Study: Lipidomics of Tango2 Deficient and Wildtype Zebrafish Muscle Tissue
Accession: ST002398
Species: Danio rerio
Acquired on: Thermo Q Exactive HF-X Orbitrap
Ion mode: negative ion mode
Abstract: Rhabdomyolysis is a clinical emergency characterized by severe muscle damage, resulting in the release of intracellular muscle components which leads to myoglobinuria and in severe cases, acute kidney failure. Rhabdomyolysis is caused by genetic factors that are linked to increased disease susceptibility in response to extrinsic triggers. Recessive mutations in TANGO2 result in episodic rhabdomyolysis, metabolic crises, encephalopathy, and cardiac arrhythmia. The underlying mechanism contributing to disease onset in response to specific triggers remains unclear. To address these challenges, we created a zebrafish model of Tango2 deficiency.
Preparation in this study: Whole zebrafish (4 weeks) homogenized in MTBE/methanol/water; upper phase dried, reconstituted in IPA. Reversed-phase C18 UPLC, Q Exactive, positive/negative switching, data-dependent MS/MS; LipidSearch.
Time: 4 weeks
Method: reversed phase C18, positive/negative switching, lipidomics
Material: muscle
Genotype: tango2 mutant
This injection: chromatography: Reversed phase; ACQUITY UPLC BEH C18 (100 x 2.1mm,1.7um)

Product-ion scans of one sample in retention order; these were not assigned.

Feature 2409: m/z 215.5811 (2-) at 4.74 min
- 55.582:10
- 116.995:14
- 122.894:18
- 125.872:1000
- 126.880:69
- 127.869:12
- 128.995:23
- 133.584:11
- 153.128:29
- 157.863:287
- 159.041:26
- 166.992:48
- 167.010:11
- 170.870:47
- 175.001:16
- 182.859:23
- 194.987:87
- 195.006:24
- 195.991:12
- 197.118:17
- 219.090:20
- 219.115:29

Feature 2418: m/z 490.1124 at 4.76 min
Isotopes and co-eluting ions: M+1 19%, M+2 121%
- 103.920:55
- 125.873:327
- 126.880:90
- 127.869:61
- 141.867:44
- 141.912:31
- 148.910:50
- 155.883:73
- 157.862:70
- 160.806:28
- 160.842:1000
- 162.838:224
- 168.891:56
- 180.936:210
- 215.903:309
- 373.161:280
- 381.106:947
- 416.159:31
- 417.160:156
- 454.135:130

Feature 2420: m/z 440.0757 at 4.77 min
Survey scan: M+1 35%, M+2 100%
- 125.873:11
- 126.880:11
- 160.842:1000
- 162.839:26
- 215.896:22
- 215.932:38
- 252.950:11
- 405.106:28
- 440.075:290

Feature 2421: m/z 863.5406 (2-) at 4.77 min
- 143.490:380
- 213.012:591
- 301.705:866
- 435.021:1000
- 701.754:574
- 791.207:339
- 1083.051:405

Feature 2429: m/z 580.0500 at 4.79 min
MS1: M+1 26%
- 61.981:6
- 67.961:5
- 89.107:5
- 118.052:5
- 219.014:14
- 219.039:9
- 347.029:9
- 354.368:6
- 361.668:8
- 367.035:70
- 452.026:6
- 491.047:15
- 559.038:18
- 560.044:18
- 580.050:1000

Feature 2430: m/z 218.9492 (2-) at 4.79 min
- 61.987:65
- 71.743:39
- 78.156:44
- 129.867:149
- 132.990:75
- 154.992:62
- 159.893:44
- 160.842:1000
- 161.856:63
- 170.987:145
- 174.990:358
- 175.037:98
- 178.993:192
- 184.877:54
- 190.992:111
- 198.982:198
- 199.000:300
- 201.834:158
- 201.879:84
- 202.887:86
- 237.856:46

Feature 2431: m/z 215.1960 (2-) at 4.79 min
- 60.569:26
- 78.918:20
- 87.008:13
- 97.088:14
- 116.995:29
- 122.893:37
- 125.872:1000
- 126.881:69
- 128.995:43
- 153.128:22
- 157.862:271
- 159.042:30
- 166.992:82
- 167.011:18
- 170.871:43
- 182.860:124
- 186.999:17
- 194.988:176
- 195.007:40
- 197.118:21
- 219.123:70

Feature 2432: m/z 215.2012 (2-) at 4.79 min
- 60.924:24
- 60.928:27
- 61.987:18
- 66.139:13
- 78.918:14
- 82.973:17
- 116.995:31
- 122.893:25
- 125.872:1000
- 126.880:89
- 128.995:42
- 153.128:35
- 157.862:283
- 159.043:32
- 166.992:97
- 167.009:13
- 170.870:33
- 182.859:116
- 187.016:15
- 194.988:146
- 195.007:39
- 197.119:27

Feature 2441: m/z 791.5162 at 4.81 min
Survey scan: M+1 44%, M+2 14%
- 59.991:28
- 96.959:81
- 118.867:29
- 128.844:34
- 128.994:25
- 171.221:33
- 277.218:1000
- 513.290:117
- 791.516:563

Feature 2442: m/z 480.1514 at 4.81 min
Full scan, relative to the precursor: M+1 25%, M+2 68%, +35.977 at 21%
- 78.958:50
- 125.872:488
- 126.880:172
- 140.012:34
- 141.867:96
- 155.883:64
- 157.862:96
- 159.878:25
- 168.891:77
- 196.038:108
- 197.893:19
- 214.048:17
- 281.250:11
- 283.265:949
- 407.122:1000
- 408.125:11
- 480.151:44

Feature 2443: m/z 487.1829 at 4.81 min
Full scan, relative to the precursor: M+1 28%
- 60.922:28
- 60.925:33
- 72.069:20
- 73.040:353
- 74.105:15
- 85.040:44
- 120.911:17
- 125.872:468
- 126.880:199
- 141.868:49
- 155.884:72
- 157.862:99
- 159.878:18
- 160.842:41
- 168.891:79
- 173.058:44
- 259.107:520
- 372.179:18
- 414.166:1000
- 487.184:346

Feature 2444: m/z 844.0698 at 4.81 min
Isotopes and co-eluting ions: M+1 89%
- 60.923:1000
- 60.926:445
- 69.061:481
- 164.814:406
- 262.957:444
- 390.734:437
- 555.506:456
- 670.924:450
- 701.965:869
- 844.069:568
